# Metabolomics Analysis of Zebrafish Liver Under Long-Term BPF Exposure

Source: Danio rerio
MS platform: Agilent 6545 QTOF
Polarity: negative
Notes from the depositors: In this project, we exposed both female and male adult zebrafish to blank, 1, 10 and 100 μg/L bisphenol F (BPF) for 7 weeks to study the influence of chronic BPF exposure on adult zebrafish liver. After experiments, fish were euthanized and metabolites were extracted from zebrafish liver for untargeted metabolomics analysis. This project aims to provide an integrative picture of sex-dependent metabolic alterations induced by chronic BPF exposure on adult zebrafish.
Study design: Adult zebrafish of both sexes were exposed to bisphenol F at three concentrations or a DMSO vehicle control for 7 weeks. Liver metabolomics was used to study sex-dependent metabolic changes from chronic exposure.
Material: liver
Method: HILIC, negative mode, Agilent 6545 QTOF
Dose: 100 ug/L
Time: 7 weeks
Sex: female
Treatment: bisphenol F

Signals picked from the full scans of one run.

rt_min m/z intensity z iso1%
0.21 119.0 1.3e4 - -
0.41 119.0 1.2e4 - -
0.61 143.1 5.2e2 - -
0.64 258.9 4.3e2 - -
0.66 104.0 8.5e2 - -
0.68 208.9 5.6e2 - -
0.68 272.9 4.7e2 - -
0.71 336.9 6.4e2 - -
0.73 171.0 4.9e2 - -
0.73 87.0 4.7e2 - -
0.74 83.0 6.9e2 - -
0.74 169.1 6.3e2 - -
0.78 77.0 7.3e2 - -
0.79 173.0 1.7e3 - -
0.79 116.9 1.5e3 - -
0.79 136.0 4.0e2 - -
0.81 166.1 2.6e3 - -
0.83 84.0 6.5e2 - -
0.89 509.3 1.1e5 1 22
0.89 865.5 8.1e4 1 42
0.89 507.3 1.7e3 1 30
0.89 489.3 9.3e2 - -
0.89 525.3 7.3e2 - -
0.89 115.1 6.0e2 - -
0.89 495.3 4.7e2 - -
0.91 249.0 5.2e4 1 1
0.91 283.3 1.1e4 - -
0.91 325.2 1.1e4 1 18
0.91 339.2 6.9e3 1 17
0.91 473.3 5.3e3 1 27
0.91 265.1 2.1e3 - -
0.91 773.5 2.1e3 1 38
0.91 747.5 2.1e3 1 40
0.91 421.2 1.9e3 1 24
0.91 330.2 1.1e3 - -
0.91 355.3 9.6e2 - -
0.91 337.2 9.5e2 - -
0.91 771.5 9.4e2 1 47
0.91 590.4 8.9e2 - -
0.91 427.0 5.8e2 - -
0.91 535.3 5.6e2 - -
0.91 745.5 4.6e2 - -
0.91 418.3 4.1e2 - -
0.93 311.2 1.2e4 1 17
0.93 297.2 4.3e3 1 13
0.93 321.2 3.6e3 1 15
0.93 408.2 3.1e3 1 25
0.93 434.2 2.5e3 1 23
0.93 386.2 1.1e3 - -
0.93 388.2 8.9e2 - -
0.93 719.5 7.8e2 - -
0.93 383.4 6.6e2 - -
0.93 591.4 6.4e2 - -
0.93 381.3 6.2e2 - -
0.93 369.3 5.2e2 - -
0.93 481.3 4.2e2 - -
0.94 327.2 1.9e5 1 17
0.94 605.4 7.1e3 1 32
0.94 362.2 2.5e3 1 21
0.94 229.1 2.4e3 - -
0.94 307.3 1.8e3 1 23
0.94 253.2 1.6e3 - -
0.94 360.2 1.2e3 - -
0.94 358.2 6.4e2 - -
0.94 370.0 6.4e2 - -
0.94 334.2 5.6e2 - -
0.94 349.3 5.0e2 - -
0.94 499.3 4.3e2 - -
0.94 357.2 4.2e2 - -
0.96 255.2 1.7e5 1 11
0.96 281.3 1.2e5 1 14
0.96 883.5 7.6e4 1 34
0.96 283.3 6.8e4 1 14
0.96 881.5 5.5e4 1 37
0.96 279.2 4.4e4 1 13
0.96 301.2 4.4e4 1 14
0.96 834.5 2.1e4 1 38
0.96 806.5 1.2e4 1 37
0.96 857.5 5.0e3 1 40
0.96 879.5 3.8e3 1 45
0.96 513.3 3.1e3 1 27
0.96 277.2 2.4e3 1 17
0.96 909.6 2.1e3 1 43
0.96 305.3 1.6e3 - -
0.96 832.5 1.6e3 1 60
0.96 907.5 1.6e3 1 42
0.96 331.3 1.6e3 1 29
0.96 305.2 1.2e3 - -
0.96 869.5 9.6e2 1 50
0.96 911.6 9.6e2 - -
0.96 454.2 9.6e2 - -
0.96 905.5 9.4e2 1 45
0.96 903.5 7.0e2 - -
0.96 267.2 6.5e2 - -
0.96 780.5 5.9e2 - -
0.96 820.5 5.8e2 - -
0.96 332.2 5.8e2 - -
0.96 897.6 4.1e2 - -
0.98 855.5 1.1e4 1 40
0.98 253.2 3.1e3 1 16
